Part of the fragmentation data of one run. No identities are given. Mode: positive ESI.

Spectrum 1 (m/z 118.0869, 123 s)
- [116.965,179]
- [118.086,999]

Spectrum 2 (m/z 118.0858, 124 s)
- [103.058,183]
- [118.087,999]

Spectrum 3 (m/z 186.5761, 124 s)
- [83.084,642]
- [111.079,598]
- [122.898,446]
- [165.039,589]
- [166.063,633]
- [166.216,277]
- [167.058,437]
- [169.089,500]
- [175.068,999]
- [184.080,562]

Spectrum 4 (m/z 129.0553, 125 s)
- [83.062,999]
- [84.041,888]

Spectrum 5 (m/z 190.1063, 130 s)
- [84.957,192]
- [112.115,175]
- [113.941,147]
- [130.121,203]
- [132.946,168]
- [144.100,999]
- [144.121,535]
- [146.114,101]
- [150.052,94]
- [152.065,224]
- [156.082,143]
- [162.007,412]
- [168.056,203]
- [172.098,360]
- [173.082,115]
- [177.984,161]
- [190.105,520]

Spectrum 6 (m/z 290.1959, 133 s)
- [85.028,243]
- [107.070,203]
- [116.060,243]
- [123.041,198]
- [139.050,194]
- [168.033,81]
- [181.087,166]
- [204.122,122]
- [207.064,225]
- [211.166,248]
- [220.107,234]
- [290.197,999]

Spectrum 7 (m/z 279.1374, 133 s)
- [83.087,424]
- [104.041,39]
- [130.049,536]
- [150.023,222]
- [159.087,411]
- [162.019,999]
- [179.078,300]
- [205.089,287]
- [206.095,438]
- [217.042,281]
- [239.034,294]
- [262.110,783]
- [262.319,189]
- [264.106,215]

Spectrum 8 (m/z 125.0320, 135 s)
- [107.009,999]
- [125.031,979]

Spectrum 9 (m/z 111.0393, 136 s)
- [86.999,367]
- [88.026,663]
- [98.511,999]
- [99.017,671]
- [99.530,500]
- [103.584,164]
- [107.522,578]
- [108.536,554]

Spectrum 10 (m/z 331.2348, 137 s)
- [119.047,391]
- [137.055,415]
- [140.067,481]
- [149.059,999]
- [149.186,138]
- [150.067,355]
- [150.906,277]
- [179.941,144]
- [184.112,175]
- [187.069,361]
- [192.911,403]
- [247.098,108]
- [249.181,199]
- [273.134,433]
- [277.289,253]
- [295.190,307]
- [303.053,150]
- [303.122,271]
- [317.036,162]
- [329.124,132]
- [329.156,283]
- [329.182,313]

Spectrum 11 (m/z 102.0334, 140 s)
- [88.032,807]
- [97.007,999]
- [97.026,876]
- [100.031,739]

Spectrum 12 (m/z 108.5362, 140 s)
- [87.003,999]
- [95.010,516]
- [96.005,379]
- [97.510,248]
- [98.512,803]

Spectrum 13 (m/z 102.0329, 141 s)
- [77.982,349]
- [87.023,368]
- [88.021,545]
- [97.030,999]

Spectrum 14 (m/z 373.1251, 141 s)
- [150.064,500]
- [177.828,115]
- [192.108,565]
- [219.050,516]
- [299.042,475]
- [329.009,401]
- [331.248,410]
- [340.212,467]
- [357.217,516]
- [373.125,999]

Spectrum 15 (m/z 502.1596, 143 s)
- [299.998,886]
- [319.146,520]
- [344.416,999]
- [357.066,506]
- [378.888,394]
- [400.991,478]
- [438.147,520]
- [452.908,506]
- [478.974,802]
- [491.273,324]
- [499.770,464]

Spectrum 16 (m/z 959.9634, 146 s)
- [249.112,445]
- [265.102,219]
- [338.114,445]
- [374.186,277]
- [409.177,248]
- [446.076,182]
- [611.083,292]
- [632.457,277]
- [681.996,328]
- [687.155,394]
- [703.753,328]
- [711.993,211]
- [744.138,241]
- [748.047,168]
- [790.779,707]
- [820.030,248]
- [829.164,335]
- [863.573,226]
- [908.926,168]
- [916.361,248]
- [958.003,241]
- [959.967,999]

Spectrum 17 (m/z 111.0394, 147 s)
- [79.018,830]
- [87.003,830]
- [88.020,804]
- [88.093,363]
- [88.865,78]
- [96.007,610]
- [99.011,999]
- [99.038,260]
- [100.031,908]

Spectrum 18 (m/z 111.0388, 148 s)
- [83.047,325]
- [87.002,541]
- [88.022,537]
- [90.007,320]
- [96.007,571]
- [97.028,999]
- [99.012,221]
- [99.922,266]
- [100.029,202]
- [108.021,241]

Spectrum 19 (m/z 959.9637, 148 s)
- [409.182,344]
- [426.360,396]
- [453.954,227]
- [463.132,240]
- [491.177,324]
- [601.948,234]
- [702.261,337]
- [710.784,396]
- [745.011,208]
- [750.458,396]
- [754.739,253]
- [776.721,221]
- [784.964,227]
- [840.098,415]
- [859.162,260]
- [866.093,253]
- [869.091,227]
- [897.967,285]
- [910.623,272]
- [943.965,331]
- [957.982,214]
- [959.975,999]

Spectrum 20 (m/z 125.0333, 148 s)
- [107.070,999]

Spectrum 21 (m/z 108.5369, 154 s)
- [97.518,315]
- [98.511,999]
- [100.701,215]

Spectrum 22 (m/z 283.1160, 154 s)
- [93.069,788]
- [145.058,704]
- [149.116,831]
- [155.101,549]
- [181.968,633]
- [183.102,647]
- [226.135,690]
- [227.195,577]
- [242.895,492]
- [249.071,591]
- [249.187,633]
- [265.134,999]
- [267.155,563]
- [276.006,802]

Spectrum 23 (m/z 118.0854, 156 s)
- [78.993,335]
- [118.088,999]

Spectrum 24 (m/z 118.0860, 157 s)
- [100.992,89]
- [118.087,999]

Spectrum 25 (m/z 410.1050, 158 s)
- [122.029,222]
- [141.059,319]
- [170.065,444]
- [177.030,409]
- [186.067,111]
- [202.043,458]
- [232.060,312]
- [234.078,222]
- [236.038,236]
- [239.025,236]
- [266.032,222]
- [278.161,999]
- [279.090,222]
- [313.063,319]
- [350.888,312]
- [352.066,326]
- [373.387,340]
- [410.107,264]

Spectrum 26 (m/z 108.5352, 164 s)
- [96.009,430]
- [97.514,244]
- [97.652,168]
- [98.511,999]

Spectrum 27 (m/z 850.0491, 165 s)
- [123.045,503]
- [227.926,354]
- [273.992,362]
- [299.929,456]
- [299.967,480]
- [301.115,440]
- [315.121,472]
- [343.108,385]
- [347.189,385]
- [415.025,354]
- [502.240,409]
- [617.973,425]
- [632.887,346]
- [675.992,425]
- [680.294,370]
- [807.102,385]
- [808.007,999]
- [808.130,456]
- [810.036,346]
- [815.113,401]
- [829.187,354]
- [850.057,527]

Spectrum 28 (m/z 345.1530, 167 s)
- [123.045,312]
- [131.003,229]
- [132.095,210]
- [163.073,341]
- [175.144,302]
- [177.052,244]
- [194.053,151]
- [209.934,83]
- [212.144,214]
- [257.984,239]
- [317.086,258]
- [319.000,185]
- [320.223,88]
- [325.140,166]
- [327.183,253]
- [329.149,151]
- [345.154,999]

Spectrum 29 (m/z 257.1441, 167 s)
- [101.066,238]
- [111.079,242]
- [128.109,218]
- [129.066,169]
- [130.050,584]
- [130.108,52]
- [147.103,286]
- [149.060,314]
- [165.088,181]
- [177.112,157]
- [178.975,169]
- [200.044,230]
- [211.094,153]
- [212.126,258]
- [223.108,314]
- [239.037,238]
- [239.117,266]
- [239.149,411]
- [240.120,165]
- [241.135,105]
- [242.117,189]
- [257.144,999]

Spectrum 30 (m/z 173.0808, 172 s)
- [90.903,223]
- [101.062,257]
- [111.044,201]
- [112.045,385]
- [127.078,262]
- [150.011,335]
- [155.072,781]
- [173.083,999]

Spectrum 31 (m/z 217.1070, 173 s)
- [89.060,188]
- [101.058,143]
- [111.041,218]
- [123.116,160]
- [125.091,211]
- [127.073,191]
- [129.057,58]
- [155.071,641]
- [155.110,55]
- [156.067,170]
- [173.083,402]
- [174.080,147]
- [199.095,143]
- [201.094,119]
- [213.945,72]
- [217.108,999]

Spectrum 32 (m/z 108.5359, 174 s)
- [89.507,470]
- [98.512,999]

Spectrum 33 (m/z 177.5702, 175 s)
- [102.945,239]
- [109.025,174]
- [111.078,469]
- [112.094,267]
- [124.008,356]
- [135.116,206]
- [142.017,328]
- [152.066,413]
- [157.029,497]
- [157.067,244]
- [157.998,211]
- [160.035,244]
- [161.983,211]
- [162.054,220]
- [166.065,999]
- [175.060,356]

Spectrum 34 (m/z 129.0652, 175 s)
- [83.061,236]
- [129.065,999]

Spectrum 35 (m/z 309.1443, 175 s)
- [101.060,367]
- [111.081,385]
- [118.923,55]
- [127.075,458]
- [139.050,376]
- [149.058,467]
- [162.019,385]
- [171.009,440]
- [193.118,440]
- [228.094,376]
- [255.147,477]
- [267.067,559]
- [267.210,522]
- [273.032,156]
- [274.199,412]
- [291.143,376]
- [293.205,440]
- [307.119,834]
- [307.175,376]
- [309.143,999]

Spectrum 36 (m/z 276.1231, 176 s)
- [97.990,88]
- [102.068,292]
- [111.080,999]
- [115.998,203]
- [125.089,195]
- [133.088,287]
- [143.109,243]
- [148.045,292]
- [169.058,261]
- [192.952,331]
- [200.095,190]
- [202.111,221]
- [203.030,71]
- [210.119,164]
- [211.079,217]
- [220.086,212]
- [221.108,252]
- [256.097,221]
- [257.253,186]
- [259.154,146]
- [269.108,186]
- [270.103,71]

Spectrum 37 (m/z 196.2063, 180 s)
- [79.980,29]
- [114.130,103]
- [117.097,111]
- [133.097,71]
- [155.011,90]
- [161.862,109]
- [172.975,58]
- [177.049,32]
- [178.061,66]
- [178.085,93]
- [194.164,71]
- [196.206,999]

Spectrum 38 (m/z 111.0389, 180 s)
- [87.503,380]
- [98.510,999]
- [99.008,418]
- [99.515,820]
- [99.533,462]
- [100.537,500]
- [107.515,253]
- [111.042,500]

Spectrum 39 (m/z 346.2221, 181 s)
- [95.894,94]
- [99.082,112]
- [101.024,114]
- [116.073,93]
- [122.029,98]
- [127.077,194]
- [145.063,94]
- [151.072,101]
- [155.069,388]
- [167.103,84]
- [171.098,115]
- [173.049,124]
- [173.080,107]
- [177.089,101]
- [183.137,91]
- [232.115,136]
- [248.087,100]
- [270.159,124]
- [282.090,96]
- [315.149,105]
- [315.657,103]
- [346.226,999]

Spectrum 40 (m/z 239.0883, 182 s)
- [107.083,181]
- [116.068,328]
- [125.029,338]
- [138.041,240]
- [139.040,274]
- [194.039,88]
- [219.992,284]
- [220.281,196]
- [221.972,211]
- [239.092,999]

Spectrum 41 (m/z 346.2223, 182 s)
- [131.082,531]
- [132.115,468]
- [133.100,484]
- [140.067,476]
- [141.087,357]
- [142.152,412]
- [147.079,373]
- [162.022,491]
- [167.104,365]
- [196.094,563]
- [207.144,396]
- [215.052,317]
- [225.018,365]
- [226.099,420]
- [251.165,389]
- [252.215,444]
- [260.112,349]
- [275.198,341]
- [302.009,420]
- [311.100,476]
- [319.110,341]
- [346.222,999]

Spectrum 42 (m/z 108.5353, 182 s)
- [87.570,55]
- [97.513,225]
- [98.018,182]
- [98.512,999]
- [98.577,29]
- [108.532,211]

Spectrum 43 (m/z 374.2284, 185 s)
- [111.079,242]
- [123.063,209]
- [128.106,209]
- [138.065,214]
- [149.055,270]
- [183.115,186]
- [209.091,181]
- [211.163,209]
- [228.136,200]
- [239.139,999]
- [243.046,279]
- [257.155,270]
- [272.218,205]
- [274.206,265]
- [303.157,223]
- [337.172,214]
- [338.155,209]
- [339.197,256]
- [340.190,200]
- [356.241,260]
- [358.172,279]
- [374.234,218]

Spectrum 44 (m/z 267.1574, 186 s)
- [137.057,76]
- [182.994,96]
- [220.143,121]
- [230.144,64]
- [239.043,75]
- [240.931,20]
- [249.118,62]
- [249.146,85]
- [267.156,999]

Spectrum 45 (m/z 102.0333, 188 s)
- [79.016,943]
- [84.091,999]
- [85.016,541]
- [97.029,583]

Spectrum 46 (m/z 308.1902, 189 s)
- [88.037,330]
- [95.089,382]
- [109.101,999]
- [122.025,353]
- [123.116,257]
- [125.091,367]
- [133.100,433]
- [179.963,389]
- [185.119,419]
- [185.144,448]
- [187.173,411]
- [201.125,397]
- [204.151,272]
- [211.076,191]
- [228.073,507]
- [238.084,411]
- [239.108,404]
- [250.941,257]
- [261.184,206]
- [289.886,198]
- [290.143,301]
- [290.182,903]

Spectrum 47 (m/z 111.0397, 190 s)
- [79.016,959]
- [87.003,932]
- [97.027,823]
- [99.012,999]
- [100.067,270]

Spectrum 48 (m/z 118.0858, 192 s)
- [118.086,999]
- [118.112,229]

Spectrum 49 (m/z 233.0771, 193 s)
- [122.097,543]
- [123.080,393]
- [138.039,315]
- [155.068,472]
- [169.083,299]
- [171.095,440]
- [172.056,582]
- [173.079,527]
- [173.816,126]
- [181.083,409]
- [182.041,142]
- [182.148,322]
- [215.125,488]
- [217.109,999]
- [233.077,881]

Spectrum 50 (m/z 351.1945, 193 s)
- [211.091,609]
- [212.984,749]
- [225.105,655]
- [243.105,890]
- [245.140,999]
- [279.096,749]
- [304.096,640]
- [338.363,702]

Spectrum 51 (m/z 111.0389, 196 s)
- [87.005,999]
- [88.018,456]
- [99.010,315]

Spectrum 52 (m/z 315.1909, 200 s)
- [83.055,227]
- [83.085,336]
- [107.050,999]
- [118.073,236]
- [123.116,275]
- [129.063,838]
- [130.046,266]
- [130.063,227]
- [131.054,301]
- [133.065,467]
- [133.081,288]
- [134.072,602]
- [149.059,611]
- [152.113,227]
- [166.096,279]
- [170.124,284]
- [198.078,236]
- [231.031,231]
- [275.775,253]
- [280.150,375]
- [297.187,279]
- [315.193,781]

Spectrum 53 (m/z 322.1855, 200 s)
- [81.068,321]
- [125.033,510]
- [132.058,356]
- [155.073,719]
- [162.024,999]
- [162.047,496]
- [173.088,286]
- [200.061,280]
- [217.100,321]
- [265.069,363]
- [272.162,175]
- [284.305,259]
- [305.165,887]
- [306.171,238]

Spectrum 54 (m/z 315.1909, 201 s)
- [97.069,478]
- [107.050,521]
- [130.053,410]
- [137.060,367]
- [149.057,999]
- [151.106,700]
- [157.120,418]
- [159.095,478]
- [169.125,410]
- [179.057,529]
- [184.166,435]
- [193.074,384]
- [213.115,478]
- [247.061,418]
- [248.127,359]
- [257.062,410]
- [266.109,427]
- [272.999,401]
- [280.160,359]
- [282.050,359]
- [298.186,410]
- [315.192,589]

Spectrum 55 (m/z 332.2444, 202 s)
- [84.939,260]
- [105.072,189]
- [107.099,233]
- [145.104,246]
- [149.059,718]
- [181.054,343]
- [213.068,220]
- [222.132,202]
- [231.034,326]
- [238.168,158]
- [240.160,260]
- [249.105,189]
- [253.122,343]
- [255.156,167]
- [272.120,167]
- [277.167,242]
- [279.196,246]
- [293.148,211]
- [295.180,185]
- [297.162,176]
- [299.141,185]
- [332.246,999]

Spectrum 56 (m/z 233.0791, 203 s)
- [86.095,40]
- [101.064,123]
- [111.044,120]
- [128.068,92]
- [142.980,165]
- [161.003,137]
- [173.077,85]
- [198.033,35]
- [199.249,28]
- [210.029,132]
- [213.103,170]
- [217.112,298]
- [218.782,59]
- [233.078,999]

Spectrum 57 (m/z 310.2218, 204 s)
- [103.074,770]
- [129.089,353]
- [147.097,370]
- [151.037,223]
- [173.156,423]
- [181.085,106]
- [189.172,517]
- [202.108,212]
- [205.143,294]
- [209.074,276]
- [209.123,335]
- [256.896,141]
- [265.160,241]
- [275.162,294]
- [279.951,35]
- [284.030,247]
- [289.020,188]
- [293.192,235]
- [295.060,76]
- [303.112,212]
- [308.190,259]
- [310.222,999]

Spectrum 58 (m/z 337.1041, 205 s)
- [98.092,362]
- [145.106,362]
- [179.046,333]
- [181.047,87]
- [181.085,340]
- [195.176,224]
- [222.138,304]
- [233.077,420]
- [237.034,282]
- [261.110,297]
- [265.183,434]
- [267.086,369]
- [278.134,109]
- [279.027,311]
- [295.136,348]
- [302.185,398]
- [326.967,109]
- [337.107,999]

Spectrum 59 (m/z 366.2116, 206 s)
- [103.036,296]
- [111.044,441]
- [129.055,324]
- [133.081,365]
- [140.069,386]
- [173.085,344]
- [199.132,344]
- [203.084,289]
- [208.049,317]
- [217.107,489]
- [219.085,303]
- [251.124,338]
- [266.953,365]
- [279.060,386]
- [282.976,241]
- [285.153,241]
- [347.170,420]
- [349.185,999]
- [350.203,296]
- [350.817,234]
- [356.684,462]
- [364.437,241]

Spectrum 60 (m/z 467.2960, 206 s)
- [101.060,828]
- [151.111,565]
- [156.085,880]
- [175.097,867]
- [184.080,565]
- [186.095,578]
- [195.129,763]
- [207.115,854]
- [223.061,592]
- [235.080,578]
- [251.061,736]
- [287.953,539]
- [312.206,565]
- [313.204,592]
- [332.030,631]
- [342.979,684]
- [432.134,763]
- [449.206,526]
- [450.280,999]
- [451.273,723]
- [452.270,736]
- [458.787,565]

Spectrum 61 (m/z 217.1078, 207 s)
- [95.084,206]
- [111.040,244]
- [132.942,178]
- [137.095,127]
- [152.954,324]
- [155.072,431]
- [169.065,98]
- [173.083,183]
- [174.083,197]
- [175.958,188]
- [177.984,202]
- [181.085,103]
- [182.094,230]
- [185.802,319]
- [185.907,94]
- [217.110,999]

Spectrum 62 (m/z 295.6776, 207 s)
- [76.018,280]
- [84.087,466]
- [100.111,310]
- [106.071,300]
- [131.085,326]
- [144.014,342]
- [162.026,989]
- [163.020,290]
- [163.110,383]
- [164.017,269]
- [179.015,321]
- [179.049,999]
- [181.042,269]
- [198.143,321]
- [215.136,373]
- [238.116,274]
- [242.102,373]
- [244.095,300]
- [253.154,373]
- [259.158,290]
- [261.129,274]
- [284.184,290]

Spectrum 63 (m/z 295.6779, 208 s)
- [85.032,492]
- [91.058,365]
- [133.074,432]
- [139.050,388]
- [144.009,410]
- [161.061,380]
- [162.021,716]
- [177.942,447]
- [179.047,999]
- [181.047,440]
- [181.133,365]
- [207.101,388]
- [214.167,477]
- [226.985,350]
- [236.147,380]
- [241.143,380]
- [253.148,403]
- [254.151,440]
- [259.146,455]
- [277.163,574]
- [287.158,410]
- [295.675,574]

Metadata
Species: Homo sapiens
Instrument: maXis
Run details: clinical group: healthy; time: week 0.5; material: skin swab, Armpit; treatment: personal products before study; method: C18 positive ESI, maXis Q-TOF
Data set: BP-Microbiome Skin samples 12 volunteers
